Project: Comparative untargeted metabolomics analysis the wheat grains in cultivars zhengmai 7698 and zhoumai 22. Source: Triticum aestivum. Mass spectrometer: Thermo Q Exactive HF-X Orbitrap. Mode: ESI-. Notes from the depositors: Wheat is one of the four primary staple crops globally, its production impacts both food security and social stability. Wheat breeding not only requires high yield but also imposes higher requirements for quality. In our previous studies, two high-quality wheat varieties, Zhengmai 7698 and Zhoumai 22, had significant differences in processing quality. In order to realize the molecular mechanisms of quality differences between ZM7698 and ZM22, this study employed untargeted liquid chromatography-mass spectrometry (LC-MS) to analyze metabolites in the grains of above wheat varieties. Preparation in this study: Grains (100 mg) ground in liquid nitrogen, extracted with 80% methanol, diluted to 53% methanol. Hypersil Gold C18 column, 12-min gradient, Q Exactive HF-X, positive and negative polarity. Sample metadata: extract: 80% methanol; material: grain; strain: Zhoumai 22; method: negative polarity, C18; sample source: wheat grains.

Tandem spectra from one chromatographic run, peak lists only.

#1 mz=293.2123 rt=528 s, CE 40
mz        rel_int
276.1010  5.3
273.0013  7.3
252.9915  8.6
242.9877  5.8
225.1858  40.7
221.7423  12.3
191.1811  6.5
157.0109  40.7
112.9851  8.6
96.9589   100.0
89.0232   70.4
81.9530   6.2

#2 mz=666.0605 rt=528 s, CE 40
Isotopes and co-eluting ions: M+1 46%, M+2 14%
mz        rel_int
666.0605  100.0
638.3909  2.0
580.5251  2.0
359.0028  2.9
313.0242  2.1
300.9839  7.0
249.0576  3.1
221.0614  8.1
184.0398  29.8
179.0109  2.9
109.9331  2.6
99.9246   4.3
74.0098   2.2
74.0058   3.5

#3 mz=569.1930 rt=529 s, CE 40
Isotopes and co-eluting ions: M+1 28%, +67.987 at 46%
mz        rel_int
507.8344  12.0
365.2366  43.8
365.1847  13.1
300.9935  45.8
297.2482  30.8
253.2210  34.2
241.0148  18.7
229.8826  12.2
221.7409  19.4
180.9748  13.5
152.9971  31.8
122.0339  11.9
112.9860  100.0
78.9584   28.5

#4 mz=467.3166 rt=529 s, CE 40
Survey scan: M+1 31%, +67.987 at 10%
mz        rel_int
467.3168  100.0
425.3136  3.0
423.3283  5.1
407.3032  1.6
399.3523  1.6
399.2179  12.6
397.3169  3.1
301.2178  7.7
300.9893  3.4
215.0386  8.6
215.0122  4.3
135.0453  2.4
122.0373  1.9
51.9235   3.2

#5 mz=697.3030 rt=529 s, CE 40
mz        rel_int
444.7303  22.4
411.8248  22.7
352.8347  20.5
345.9692  23.0
301.0023  100.0
266.0150  21.5

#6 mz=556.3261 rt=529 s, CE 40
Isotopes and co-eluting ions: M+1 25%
mz        rel_int
496.3055  46.9
384.9878  12.0
324.8396  11.0
300.9957  66.8
288.9478  10.2
271.2277  100.0
225.2246  37.2
222.8129  11.6
194.7728  11.0
153.8889  10.1
118.0662  10.4
78.9584   12.0

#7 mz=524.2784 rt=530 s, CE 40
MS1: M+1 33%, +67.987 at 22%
mz        rel_int
524.2789  100.0
327.2333  68.8
301.0039  17.6
283.2472  17.9
196.0401  25.7
140.0114  17.2
78.9583   28.7
66.9066   7.0
55.9098   8.9

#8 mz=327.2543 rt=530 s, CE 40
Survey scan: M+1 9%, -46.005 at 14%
mz        rel_int
327.2545  100.0
309.2434  46.9
306.9853  6.1
300.9818  19.6
266.9912  6.6
265.2532  36.1
244.2520  3.9
240.8643  4.1
209.9881  4.2
190.9302  15.9
174.9574  4.4
146.9378  27.2
102.9477  22.4
77.9485   4.6

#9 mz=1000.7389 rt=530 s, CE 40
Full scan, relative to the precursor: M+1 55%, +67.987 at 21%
mz        rel_int
1000.7394 75.2
711.0289  12.1
300.9973  47.5
300.9442  13.7
279.2327  100.0
221.7536  13.3
78.9581   12.2
77.8706   11.6

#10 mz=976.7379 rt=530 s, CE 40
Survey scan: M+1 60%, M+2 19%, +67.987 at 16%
mz        rel_int
976.7408  72.9
661.2670  6.0
300.9834  16.6
279.2326  100.0
255.2328  37.6
152.9957  10.3
81.9039   6.0
78.9581   10.3

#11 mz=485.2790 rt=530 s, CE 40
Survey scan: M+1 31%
mz        rel_int
485.2794  100.0
349.2397  3.5
300.9799  6.4
251.1431  2.4
232.1302  2.4
216.1067  9.0
216.0802  13.9
124.0841  2.5
122.9755  3.1
112.9853  4.1
96.9591   39.0
79.9565   5.6
53.9196   4.0

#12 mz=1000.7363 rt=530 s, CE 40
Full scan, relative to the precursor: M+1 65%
mz        rel_int
1000.7383 66.0
990.5647  11.9
911.3652  13.7
816.5200  11.7
771.3763  11.6
534.0519  11.8
438.4363  12.6
300.9944  35.3
279.2331  100.0
177.8592  11.7
154.0659  12.4
78.9580   17.9
74.9686   10.5

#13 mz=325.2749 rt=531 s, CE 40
mz        rel_int
325.2753  100.0
307.2693  6.4
300.9859  21.9
264.9909  5.0
239.1873  2.5
211.0458  3.2
198.0382  4.2
197.0269  19.8
184.0202  2.9
183.0115  78.5
170.0060  4.0
159.1756  2.6

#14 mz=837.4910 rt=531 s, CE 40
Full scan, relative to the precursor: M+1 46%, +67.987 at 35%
mz        rel_int
709.7509  30.7
301.0052  100.0
291.3614  22.4
279.2345  40.0
212.1051  22.1
120.9895  21.6

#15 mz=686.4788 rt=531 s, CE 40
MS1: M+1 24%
mz        rel_int
686.4828  59.6
435.8988  13.4
412.8422  12.6
301.0101  52.0
300.9671  33.7
279.2347  24.9
233.1974  12.3
227.2009  100.0
152.9964  30.8
132.8774  11.5
78.9583   19.4
55.0695   12.6

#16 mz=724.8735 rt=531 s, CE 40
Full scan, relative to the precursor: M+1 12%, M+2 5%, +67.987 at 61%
mz        rel_int
710.0529  27.1
591.8387  19.9
301.0034  100.0
300.9612  31.5
254.0963  16.6
112.9856  20.8
66.8877   16.1

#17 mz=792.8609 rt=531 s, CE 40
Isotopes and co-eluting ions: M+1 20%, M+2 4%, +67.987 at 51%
mz        rel_int
755.2307  18.2
633.6170  18.1
433.6589  20.9
396.9552  21.7
300.9975  100.0
112.9856  16.4
106.1423  16.3
57.9456   16.8

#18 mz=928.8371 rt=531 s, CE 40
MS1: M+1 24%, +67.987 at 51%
mz        rel_int
752.3395  17.9
710.5007  33.1
301.0151  62.2
300.9716  100.0
264.9029  17.9

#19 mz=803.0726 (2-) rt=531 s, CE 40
mz        rel_int
1407.9114 4.5
803.0721  100.0
756.0737  6.9
743.5383  12.0
742.5394  59.0
710.5823  8.1
622.0220  4.5
492.6507  3.8
301.0076  19.7
300.9656  7.9
280.2349  5.2
279.2332  81.2
255.2330  31.0
174.4041  3.9

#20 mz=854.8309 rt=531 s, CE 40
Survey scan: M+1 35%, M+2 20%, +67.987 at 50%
mz        rel_int
300.9836  22.8
215.7737  100.0
167.6427  9.8
121.8083  9.1
89.8897   11.7
75.6925   9.3
62.3993   18.9

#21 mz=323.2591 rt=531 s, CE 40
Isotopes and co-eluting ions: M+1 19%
mz        rel_int
323.2593  100.0
303.1876  3.8
302.9898  5.4
300.9867  5.0
283.0063  3.5
262.9950  3.4
255.2369  7.3
254.9900  3.0
254.9279  3.9
219.0074  3.5
216.9906  4.5
215.7765  6.7
186.9410  4.3
78.9585   4.3

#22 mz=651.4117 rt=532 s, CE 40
mz        rel_int
626.6852  24.7
301.0152  71.1
300.9716  100.0
274.9797  22.3
224.2068  22.7
174.9581  48.3
146.9615  31.3
130.0022  23.8
63.9905   19.8

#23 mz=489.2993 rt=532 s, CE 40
mz        rel_int
489.3004  100.0
421.2076  12.0
352.9240  4.1
300.9891  17.4
299.2060  5.1
284.9353  15.0
216.9457  7.2
214.1179  57.9
203.1098  5.1
153.0314  3.3
148.9562  28.6
120.9620  8.8
99.0083   4.4

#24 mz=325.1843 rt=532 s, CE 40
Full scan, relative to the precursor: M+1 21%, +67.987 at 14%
mz        rel_int
325.1842  100.0
307.2697  2.5
304.9875  1.9
300.9926  1.9
284.9991  1.8
264.9907  1.6
256.9868  1.2
230.0274  1.2
198.0378  3.0
197.0273  7.9
184.0215  1.7
183.0114  21.6
170.0045  1.0
79.9570   1.8

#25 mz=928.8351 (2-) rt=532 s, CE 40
mz        rel_int
300.9741  17.8
213.8794  100.0
186.4027  5.2
179.9838  5.4
135.2885  5.3

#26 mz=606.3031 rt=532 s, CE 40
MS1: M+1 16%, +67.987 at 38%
mz        rel_int
423.3809  30.5
309.0783  34.6
300.9995  100.0
221.7416  54.4
116.1338  31.0
112.9856  80.1
77.0144   30.1

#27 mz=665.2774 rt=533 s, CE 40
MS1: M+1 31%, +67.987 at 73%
mz        rel_int
592.1898  31.7
529.3087  41.2
301.0139  100.0
300.9698  87.2
221.0634  28.2
75.0089   27.3

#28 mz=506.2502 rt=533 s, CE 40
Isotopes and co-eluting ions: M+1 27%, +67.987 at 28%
mz        rel_int
452.1942  7.5
438.2636  78.3
428.9555  7.0
300.9886  59.8
280.2408  9.2
279.2329  97.8
278.2248  11.2
241.2173  100.0
196.0400  10.9
171.0055  8.3
152.9959  14.3
140.0131  10.4
96.9595   12.5
78.9580   43.4

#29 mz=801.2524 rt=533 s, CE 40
mz        rel_int
571.0001  8.2
300.9841  31.1
259.7481  7.7
213.9623  33.6
213.9363  100.0
163.0186  8.1
80.0008   7.8

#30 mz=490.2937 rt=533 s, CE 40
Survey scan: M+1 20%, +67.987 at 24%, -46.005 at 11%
mz        rel_int
490.2987  61.6
306.8342  6.6
300.9821  39.2
297.9571  6.6
279.9523  6.8
279.2332  100.0
276.9533  6.7
265.2208  8.6
256.9036  6.1
256.7404  7.6

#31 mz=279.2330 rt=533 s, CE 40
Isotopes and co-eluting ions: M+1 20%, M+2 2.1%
mz        rel_int
279.2330  100.0
216.9386  1.4
216.9133  0.5
59.0129   0.6

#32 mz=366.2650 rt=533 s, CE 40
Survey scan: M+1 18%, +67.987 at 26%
mz        rel_int
366.2667  100.0
336.2550  23.7
318.2430  14.7
304.2640  13.7
301.0133  9.2
300.9695  10.5
298.2465  20.3
290.2532  2.8
261.2238  5.8
148.8512  2.7
135.8230  3.0
104.0343  10.2
74.0235   42.6
72.0441   2.8

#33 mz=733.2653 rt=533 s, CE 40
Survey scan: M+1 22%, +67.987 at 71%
mz        rel_int
710.2394  37.3
418.7263  24.7
300.9779  100.0
288.1973  21.0
279.2387  25.4
227.1038  21.1
197.1681  19.2
135.0903  20.5
104.1060  20.7
75.0206   21.0

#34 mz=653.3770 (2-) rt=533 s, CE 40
mz        rel_int
1265.7306 12.3
874.6606  10.9
701.8705  12.6
415.1461  16.5
397.1357  53.9
301.0129  17.7
300.9751  16.3
257.1542  25.4
255.2323  52.1
214.2025  48.0
214.1759  100.0
196.6583  9.1
90.4409   10.1

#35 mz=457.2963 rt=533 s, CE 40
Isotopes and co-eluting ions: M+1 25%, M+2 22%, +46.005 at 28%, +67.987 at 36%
mz        rel_int
413.3061  100.0
395.3024  50.5
356.2132  17.7
301.0069  81.1
179.0730  19.4
152.9973  24.1
148.9355  16.2

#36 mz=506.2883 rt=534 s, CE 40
mz        rel_int
506.2949  91.7
438.2626  47.3
301.0135  8.6
300.9720  15.5
281.2444  20.9
280.2404  15.7
279.2329  100.0
278.2242  6.9
241.2173  53.2
226.0496  6.5
214.0224  40.3
213.9960  40.5
152.9967  15.0
78.9580   27.7

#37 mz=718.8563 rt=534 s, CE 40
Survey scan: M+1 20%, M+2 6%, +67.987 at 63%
mz        rel_int
710.4542  14.7
710.3212  39.8
301.0004  100.0
188.2002  13.3
174.9571  13.7
84.0880   13.0
79.0331   12.5

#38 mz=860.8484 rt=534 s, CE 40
mz        rel_int
508.5027  23.1
467.2467  26.3
400.3502  24.0
301.0023  100.0
268.2134  22.2
103.8638  23.2
99.8699   20.3
78.9582   23.8
68.0899   18.4

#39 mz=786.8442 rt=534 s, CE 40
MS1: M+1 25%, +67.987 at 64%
mz        rel_int
300.9988  100.0
270.1513  29.5
235.9416  34.1
157.9443  29.8

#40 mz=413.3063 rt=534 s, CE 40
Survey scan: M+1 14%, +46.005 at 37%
mz        rel_int
413.3104  100.0
395.3024  14.3
315.2372  6.2
301.0048  14.7
215.2436  71.5
164.1117  5.8
77.0380   5.8

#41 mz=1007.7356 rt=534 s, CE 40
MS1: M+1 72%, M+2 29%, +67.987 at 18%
mz        rel_int
1007.7375 54.5
710.9427  32.0
317.1587  11.9
300.9926  100.0
279.2327  71.3
277.2196  10.9
274.8975  11.0
255.2359  19.4
204.0045  11.8
74.9643   9.0

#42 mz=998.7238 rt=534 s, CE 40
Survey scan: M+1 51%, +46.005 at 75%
mz        rel_int
998.7333  62.6
703.5834  14.8
636.5566  15.6
434.2535  15.2
423.2578  16.2
409.7126  15.8
301.0143  22.9
300.9792  37.6
279.2372  64.1
277.2194  28.1
215.0349  100.0
215.0088  90.0
97.1174   13.8
78.9585   24.7

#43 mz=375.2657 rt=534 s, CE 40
mz        rel_int
334.9958  4.2
319.7426  3.2
314.9883  5.5
304.2683  5.5
300.9849  11.2
239.2019  17.8
238.9311  26.2
214.9109  22.7
214.8843  16.5
170.9436  15.7
113.0352  9.1
112.9846  24.1
102.9556  100.0
96.0079   28.9

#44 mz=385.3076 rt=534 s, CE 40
mz        rel_int
385.3078  2.4
248.9605  13.4
214.9097  1.4
214.8716  1.0
180.9725  15.1
113.9890  1.0
112.9845  100.0

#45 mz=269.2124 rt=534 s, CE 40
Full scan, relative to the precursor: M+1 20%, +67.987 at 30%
mz        rel_int
269.2126  100.0
248.9981  7.1
228.9893  8.9
223.2067  11.8
160.8192  1.6
154.9934  2.3
132.9796  2.2

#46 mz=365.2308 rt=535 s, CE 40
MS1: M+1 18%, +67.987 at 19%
mz        rel_int
347.2647  7.2
325.0108  4.2
319.2293  5.2
301.0145  11.5
300.9710  14.3
297.2434  100.0
279.2345  4.5
272.9801  5.4
253.2581  4.3
228.9660  7.5
160.9777  23.4
132.9810  9.5

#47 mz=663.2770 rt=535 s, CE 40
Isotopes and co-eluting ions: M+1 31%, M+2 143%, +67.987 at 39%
mz        rel_int
597.2022  24.9
595.2983  44.9
344.7272  22.9
300.9804  100.0
152.9975  30.5
78.9582   25.6

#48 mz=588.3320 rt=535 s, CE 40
mz        rel_int
547.0282  2.9
528.3193  9.6
384.9402  3.8
347.1350  3.1
316.9482  33.8
303.2329  12.7
300.9797  17.4
279.2362  4.8
248.9604  45.9
180.9721  13.5
163.9290  3.2
112.9846  100.0
84.0581   3.6
78.9587   2.6

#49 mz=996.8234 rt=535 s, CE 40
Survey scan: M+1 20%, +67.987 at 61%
mz        rel_int
711.0331  57.5
319.3706  23.6
301.0116  100.0
300.9679  65.0
297.2825  20.3
78.0984   17.9

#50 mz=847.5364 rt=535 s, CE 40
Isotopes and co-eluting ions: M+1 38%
mz        rel_int
389.4039  20.6
300.9809  100.0
67.0313   16.1
62.0096   17.9

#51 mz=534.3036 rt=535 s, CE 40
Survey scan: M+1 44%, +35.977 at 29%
mz        rel_int
476.2791  68.5
312.2902  78.0
300.9919  29.6
279.2331  100.0
245.0412  9.0
221.7479  17.9
94.9936   9.7
78.9584   21.6

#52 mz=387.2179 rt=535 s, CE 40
mz        rel_int
387.2226  100.0
372.1937  90.1
369.2114  18.2
341.1105  7.4
301.0091  26.4
300.9674  16.0
250.9661  8.2
235.0618  7.6
217.0503  42.5
191.0710  71.3
173.0620  13.1
136.0174  19.9
114.9903  22.0
112.9846  48.9

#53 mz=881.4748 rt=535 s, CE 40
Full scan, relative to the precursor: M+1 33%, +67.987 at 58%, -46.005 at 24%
mz        rel_int
710.0428  28.8
709.9211  14.1
397.7823  13.2
300.9856  100.0
300.9521  12.0
286.9225  14.3
176.8743  12.5
139.8731  13.3

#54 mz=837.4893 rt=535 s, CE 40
mz        rel_int
768.1791  53.3
752.6534  38.4
672.9524  43.3
439.7531  40.4
300.9906  85.2
279.2361  48.5
264.7625  39.5
216.2639  100.0
151.8674  39.2
129.0312  37.2
115.1389  33.5
88.0510   42.8
77.0211   36.9

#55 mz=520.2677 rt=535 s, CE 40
mz        rel_int
433.2364  53.1
318.0553  5.0
316.9528  12.2
301.0102  21.4
300.9676  14.7
279.2370  7.6
248.9608  35.2
180.9744  10.6
163.1322  4.0
152.9950  100.0
112.9845  93.2
96.9691   6.4
78.9580   45.0

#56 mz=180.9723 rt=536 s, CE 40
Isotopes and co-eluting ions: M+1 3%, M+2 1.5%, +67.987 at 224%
mz        rel_int
166.0282  1.8
151.0046  1.2
112.9845  100.0
101.0232  2.7
89.0232   2.7
84.9900   1.4
71.0126   2.2
68.9950   1.1
59.0127   1.8

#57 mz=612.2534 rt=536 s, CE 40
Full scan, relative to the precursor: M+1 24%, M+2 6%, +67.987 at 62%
mz        rel_int
544.2744  18.2
518.7470  5.8
476.2787  100.0
326.8040  6.1
300.9909  21.2
290.2059  5.2
279.2330  84.3
269.3059  5.0
214.9716  55.9
196.0393  8.8
147.8136  4.9
78.9586   14.2
74.0865   4.9
52.9194   5.9

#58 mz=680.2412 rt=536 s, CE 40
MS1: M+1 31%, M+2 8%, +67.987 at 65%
mz        rel_int
616.3702  8.6
544.2726  30.8
476.2791  98.2
410.8565  10.4
375.9879  8.7
300.9899  60.3
279.2335  100.0
222.1717  9.1
196.0393  12.2
178.0783  9.7
159.1384  10.0
113.1201  12.0
112.9850  17.2
78.9585   17.7

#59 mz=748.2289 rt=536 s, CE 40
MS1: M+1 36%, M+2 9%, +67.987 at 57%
mz        rel_int
709.7938  16.4
612.2532  13.8
560.8922  14.8
544.2745  14.3
476.2803  24.2
352.6735  13.3
300.9877  100.0
281.2495  42.9
280.2393  37.3
279.2328  88.6
255.2363  56.0
196.0394  13.8
112.9851  15.6
78.9586   24.2

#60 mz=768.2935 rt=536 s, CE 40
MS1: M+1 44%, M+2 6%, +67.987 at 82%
mz        rel_int
457.2784  19.9
309.2836  43.8
300.9866  51.4
281.2534  57.2
279.2328  90.6
277.2186  23.0
215.9538  83.5
215.9265  100.0
152.9960  22.3
112.9858  77.6
78.9582   34.6

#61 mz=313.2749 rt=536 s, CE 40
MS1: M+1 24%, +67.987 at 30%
mz        rel_int
313.2748  100.0
311.2645  0.7
301.0155  1.8
300.9720  2.5
295.2696  1.5
273.0008  1.2
267.2731  2.0
264.9907  0.6
252.9924  1.2
233.0043  0.7
228.9915  0.7
178.9966  0.6
176.9611  0.7
91.0209   2.4

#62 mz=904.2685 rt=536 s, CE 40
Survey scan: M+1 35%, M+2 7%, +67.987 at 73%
mz        rel_int
721.9243  16.3
710.1527  21.9
300.9935  100.0
280.2538  11.5
112.9857  14.2

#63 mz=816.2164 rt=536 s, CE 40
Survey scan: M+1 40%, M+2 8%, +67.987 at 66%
mz        rel_int
300.9974  100.0
300.9433  22.8
279.2356  33.7
221.7502  31.7
207.1142  24.5
88.9693   21.0
88.0733   22.0

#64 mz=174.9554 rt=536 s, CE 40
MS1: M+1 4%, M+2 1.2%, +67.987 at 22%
mz        rel_int
174.9554  15.7
160.9760  4.7
146.9879  1.1
146.9602  100.0
132.9813  1.1
118.9651  31.2

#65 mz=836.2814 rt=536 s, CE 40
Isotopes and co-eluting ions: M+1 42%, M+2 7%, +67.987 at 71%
mz        rel_int
710.3479  26.4
301.0229  26.2
300.9825  100.0
194.9008  14.1
191.0619  15.0
171.0487  14.1
112.9856  15.3
92.8575   13.9

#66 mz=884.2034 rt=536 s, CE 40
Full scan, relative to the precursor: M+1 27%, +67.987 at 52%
mz        rel_int
300.9865  30.7
289.9675  6.3
222.1429  6.8
213.6789  100.0
105.4515  5.8
91.3841   6.2
79.6999   5.6
62.4483   11.7

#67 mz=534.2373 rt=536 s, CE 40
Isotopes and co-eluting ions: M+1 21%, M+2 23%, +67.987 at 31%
mz        rel_int
534.2368  45.5
476.2788  72.7
337.1380  3.2
312.2910  31.6
302.7893  3.2
300.9995  30.5
292.0937  3.6
279.2329  100.0
196.0403  11.2
196.0216  3.4
152.9960  6.2
142.1189  3.7
140.0119  4.5
78.9578   17.0

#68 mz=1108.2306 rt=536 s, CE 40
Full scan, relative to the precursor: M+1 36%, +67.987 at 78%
mz        rel_int
668.7561  8.6
415.0293  7.2
300.9953  28.4
248.9655  8.4
214.9488  100.0
112.9859  9.4

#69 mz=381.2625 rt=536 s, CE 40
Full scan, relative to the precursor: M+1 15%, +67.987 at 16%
mz        rel_int
381.2640  43.0
361.0018  4.4
340.9913  10.2
321.0030  5.1
313.2751  100.0
301.0038  10.4
255.0109  4.0
216.0488  33.5
214.9937  3.5
176.9620  6.0
174.9570  7.7
152.9960  5.3
146.9632  4.5
98.9939   3.5

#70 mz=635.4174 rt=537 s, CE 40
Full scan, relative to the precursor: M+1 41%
mz        rel_int
554.7666  18.7
390.9921  19.0
348.9094  18.0
300.9876  100.0
187.7986  17.2
157.7983  17.0
73.9823   15.6
62.9870   14.2

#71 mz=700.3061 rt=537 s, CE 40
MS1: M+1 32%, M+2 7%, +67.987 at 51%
mz        rel_int
531.8997  10.2
301.0151  32.1
300.9716  50.0
221.9981  7.4
112.9846  100.0
98.9601   8.2

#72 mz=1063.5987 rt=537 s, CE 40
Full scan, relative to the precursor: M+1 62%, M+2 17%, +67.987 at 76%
mz        rel_int
619.3403  21.1
544.2661  24.4
476.2856  77.3
300.9826  93.2
279.2336  100.0
274.0416  18.8
196.0405  20.8
140.0701  17.8

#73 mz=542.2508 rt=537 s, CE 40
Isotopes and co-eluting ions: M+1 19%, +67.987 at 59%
mz        rel_int
542.2506  79.5
455.2281  7.8
300.9853  11.1
280.0260  6.8
279.2354  4.2
262.0135  8.2
214.7763  17.6
214.7498  21.6
192.9894  3.2
174.9793  3.7
152.9950  100.0
118.9517  2.8
96.9690   5.5
78.9579   60.9

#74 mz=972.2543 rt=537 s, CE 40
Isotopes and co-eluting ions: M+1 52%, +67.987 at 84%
mz        rel_int
711.3018  17.0
665.8684  9.9
627.3214  11.5
501.0596  10.4
476.9615  11.9
300.9900  100.0
181.9317  8.4
151.1438  8.3
112.9851  12.6

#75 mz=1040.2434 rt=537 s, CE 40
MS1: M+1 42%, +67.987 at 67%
mz        rel_int
300.9958  37.2
214.4048  100.0
214.3780  35.1
159.2663  10.5
132.3605  8.5
112.9857  9.6
92.8119   8.3
84.7309   8.3
83.1748   10.5
76.6262   8.4

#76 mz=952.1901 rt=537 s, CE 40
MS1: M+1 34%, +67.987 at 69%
mz        rel_int
711.1229  37.7
710.9916  35.5
301.0095  100.0
300.9659  59.8
261.2192  17.0
204.9804  16.7
89.0740   19.3
72.0316   17.9

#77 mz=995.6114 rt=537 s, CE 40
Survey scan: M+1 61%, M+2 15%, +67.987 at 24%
mz        rel_int
833.7542  4.5
710.9868  11.4
696.9532  4.2
476.2785  100.0
300.9874  37.1
279.2332  97.9
196.0390  7.6
155.1732  4.4
86.0437   3.5
78.9585   15.9

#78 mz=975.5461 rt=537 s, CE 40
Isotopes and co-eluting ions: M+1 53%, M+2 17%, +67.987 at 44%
mz        rel_int
975.5591  7.7
965.3162  2.5
476.2784  79.0
446.1186  2.6
301.0012  3.8
279.2329  100.0
279.2005  3.6
210.9656  2.5
208.9551  2.2
196.0396  7.8
146.9928  2.3
140.0117  5.2
92.8567   2.2
78.9578   19.7

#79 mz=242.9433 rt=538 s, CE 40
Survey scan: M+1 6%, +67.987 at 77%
mz        rel_int
223.0030  1.5
202.9950  1.2
194.9885  1.6
174.9555  100.0
174.9309  2.5
174.9199  1.0
160.9779  2.6
146.9603  70.3
130.9672  1.0
118.9652  15.1
78.9586   2.1

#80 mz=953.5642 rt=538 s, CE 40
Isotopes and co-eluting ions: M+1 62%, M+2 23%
mz        rel_int
711.5858  23.5
508.7240  12.7
476.2863  43.7
417.1638  13.4
300.9784  100.0
279.2372  35.1
268.8936  13.0
187.9820  11.9
152.9911  12.8

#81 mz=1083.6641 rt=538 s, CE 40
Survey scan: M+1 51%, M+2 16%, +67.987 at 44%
mz        rel_int
997.9423  11.4
779.5905  11.4
712.2360  21.8
710.5637  11.9
619.6545  11.4
504.3157  35.0
301.0020  100.0
279.2372  42.3
238.2082  12.9
238.0706  10.8

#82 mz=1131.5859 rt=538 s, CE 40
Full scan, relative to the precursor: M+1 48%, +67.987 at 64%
mz        rel_int
805.3694  18.7
801.5917  14.7
544.2701  34.5
476.2860  48.8
459.0931  18.9
455.8446  17.6
300.9967  75.7
279.2333  100.0
171.9205  15.4
80.9611   13.8

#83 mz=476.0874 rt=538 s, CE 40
mz        rel_int
279.2330  100.0
214.0444  2.0
214.0292  2.5
196.0376  10.1
152.9948  1.7
140.0110  4.7
78.9579   11.9
52.9217   1.1
52.9186   1.2

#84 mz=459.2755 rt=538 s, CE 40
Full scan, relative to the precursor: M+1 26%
mz        rel_int
459.2738  85.9
399.2180  66.5
355.2334  6.0
301.0018  18.3
299.2023  16.0
297.2471  9.6
279.2326  25.6
202.2498  4.2
161.0237  100.0
135.0452  6.3
133.0288  22.7
111.1005  4.0
99.0078   22.7
97.9999   26.7

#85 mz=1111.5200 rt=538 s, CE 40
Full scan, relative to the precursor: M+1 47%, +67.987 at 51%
mz        rel_int
711.8645  42.0
476.2825  74.1
301.0117  56.7
300.9702  73.7
279.2364  100.0
195.0650  24.2
78.9581   27.1

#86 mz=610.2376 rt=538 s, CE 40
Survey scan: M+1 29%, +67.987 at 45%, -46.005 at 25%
mz        rel_int
610.2402  41.3
542.2505  74.6
477.4966  6.9
476.2823  10.7
434.9015  6.5
301.0122  13.1
300.9700  23.0
279.2358  15.3
262.0130  16.6
152.9949  100.0
139.1284  7.8
110.9747  63.3
78.9579   60.0

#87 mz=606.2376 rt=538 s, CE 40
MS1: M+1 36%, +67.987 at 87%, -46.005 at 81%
mz        rel_int
560.2388  65.9
443.3735  14.9
301.0156  52.5
300.9722  100.0
298.0017  17.8
260.1004  16.6
259.9958  15.0
164.9271  19.7
112.9852  32.6
80.9962   14.8
78.9581   28.0

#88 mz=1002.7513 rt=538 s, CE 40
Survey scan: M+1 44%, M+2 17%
mz        rel_int
1002.7627 100.0
300.9995  75.7
281.2524  41.8
280.2386  19.7
279.2332  96.1
272.8947  14.9
146.1236  13.1
102.9593  12.8
87.1196   15.2
78.9585   21.9

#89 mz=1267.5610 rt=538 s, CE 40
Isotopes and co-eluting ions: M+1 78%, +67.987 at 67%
mz        rel_int
1094.0024 22.1
871.1578  17.4
714.0079  19.0
713.7762  17.4
673.9898  17.5
544.2736  20.7
422.8179  19.9
301.0604  29.2
301.0017  100.0
300.9415  30.7
300.8919  16.2
279.2325  46.3
148.8674  16.0
107.9765  16.7

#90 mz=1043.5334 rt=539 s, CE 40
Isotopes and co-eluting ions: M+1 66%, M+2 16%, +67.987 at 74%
mz        rel_int
975.5555  17.4
712.9858  33.6
542.3655  11.6
522.2524  12.5
476.2784  70.5
301.0056  100.0
300.9629  30.7
279.2322  59.1

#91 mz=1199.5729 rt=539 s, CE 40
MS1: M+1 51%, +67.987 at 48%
mz        rel_int
1080.4258 19.7
924.2574  21.5
617.7557  20.0
563.6901  21.8
544.2761  30.0
476.2858  54.8
301.0042  63.9
284.1449  20.8
279.2341  100.0
233.1496  21.0
209.0976  18.0
